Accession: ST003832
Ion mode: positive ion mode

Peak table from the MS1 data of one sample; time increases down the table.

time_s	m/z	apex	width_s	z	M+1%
138	457.146	3.1e5	17	-	-
138	183.076	2.9e5	21	-	-
138	302.196	2.0e5	17	-	-
138	428.084	1.8e5	20	-	-
138	192.159	1.5e5	24	-	-
138	451.062	1.1e5	17	-	-
138	461.049	8.0e4	14	-	-
138	732.606	6.4e4	17	-	-
138	227.175	6.0e4	20	-	-
138	227.066	5.7e4	35	-	-
138	462.102	5.4e4	11	-	-
139	523.205	5.1e5	14	1	20
139	445.075	4.0e5	17	1	15
139	185.056	4.0e5	27	-	-
139	244.081	3.5e5	15	-	-
139	256.175	2.1e5	20	-	-
139	484.146	1.9e5	52	-	-
139	539.200	1.8e5	15	-	-
139	510.162	1.7e5	17	-	-
139	400.243	1.6e5	42	-	-
139	215.055	1.4e5	26	-	-
139	196.097	1.4e5	17	-	-
139	311.252	1.3e5	18	-	-
139	198.149	1.2e5	21	-	-
139	481.147	1.2e5	14	-	-
139	522.210	1.1e5	15	-	-
139	464.155	1.1e5	12	-	-
139	444.079	1.1e5	15	-	-
139	445.055	1.0e5	17	-	-
139	599.221	1.0e5	21	-	-
139	541.169	9.6e4	14	-	-
139	501.145	9.4e4	24	-	-
139	456.150	9.1e4	20	-	-
139	526.158	7.8e4	18	-	-
139	305.250	7.3e4	32	-	-
139	237.160	7.2e4	20	-	-
139	284.294	6.7e4	17	-	-
139	116.143	6.6e4	32	-	-
139	128.071	5.1e4	21	-	-
139	467.058	5.1e4	15	-	-
141	254.087	3.9e5	15	-	-
141	465.152	3.5e5	15	1	19
141	600.241	2.3e5	38	-	-
141	197.044	1.4e5	15	-	-
141	183.149	9.4e4	32	-	-
141	143.034	9.4e4	15	-	-
141	241.191	7.8e4	26	-	-
141	231.124	7.5e4	77	-	-
141	542.188	7.0e4	12	-	-
141	101.071	6.5e4	62	-	-
141	326.243	5.3e4	11	-	-
141	257.149	4.9e4	12	-	-
142	215.066	1.3e5	63	-	-
142	267.170	9.3e4	35	-	-
142	588.194	8.6e4	38	-	-
142	139.123	8.6e4	35	-	-
142	177.112	8.4e4	24	-	-
142	211.144	5.3e4	27	-	-
142	528.178	5.1e4	14	-	-
144	543.184	2.6e5	36	-	-
144	212.149	2.0e5	26	-	-
144	224.128	7.3e4	70	-	-
144	214.180	7.0e4	14	-	-
144	512.161	6.5e4	17	-	-
144	473.264	6.5e4	27	-	-
144	383.217	4.6e4	17	-	-
145	255.061	4.4e5	32	-	-
145	272.087	2.0e5	23	-	-
145	541.217	8.3e4	15	-	-
145	133.086	7.8e4	33	-	-
145	360.151	7.5e4	8	-	-
145	606.131	7.1e4	30	-	-
145	458.150	6.5e4	26	-	-
147	114.091	2.6e5	35	-	-
147	256.102	8.0e4	45	-	-
147	217.082	6.5e4	12	-	-
147	129.102	5.4e4	18	-	-
148	169.134	2.5e5	32	-	-
148	198.087	2.3e5	20	-	-
148	270.108	2.0e5	33	-	-
148	504.162	1.8e5	42	-	-
148	234.077	1.3e5	98	-	-
148	175.071	1.3e5	15	-	-
148	469.074	7.7e4	14	-	-
148	271.056	6.0e4	9	-	-
148	274.092	5.5e4	18	-	-
148	126.074	4.1e4	12	-	-
150	181.026	9.8e4	17	-	-
150	270.097	5.0e4	6	-	-
151	138.091	2.0e5	38	-	-
151	231.143	4.9e4	12	-	-
151	172.097	4.6e4	17	-	-
153	213.160	1.5e5	76	-	-
153	453.123	1.1e5	53	-	-
153	490.064	5.5e4	12	-	-
153	247.062	4.7e4	12	-	-
154	95.024	2.0e5	33	-	-
154	258.108	8.2e4	26	-	-
154	544.072	5.6e4	17	-	-
156	168.123	4.5e5	29	-	-
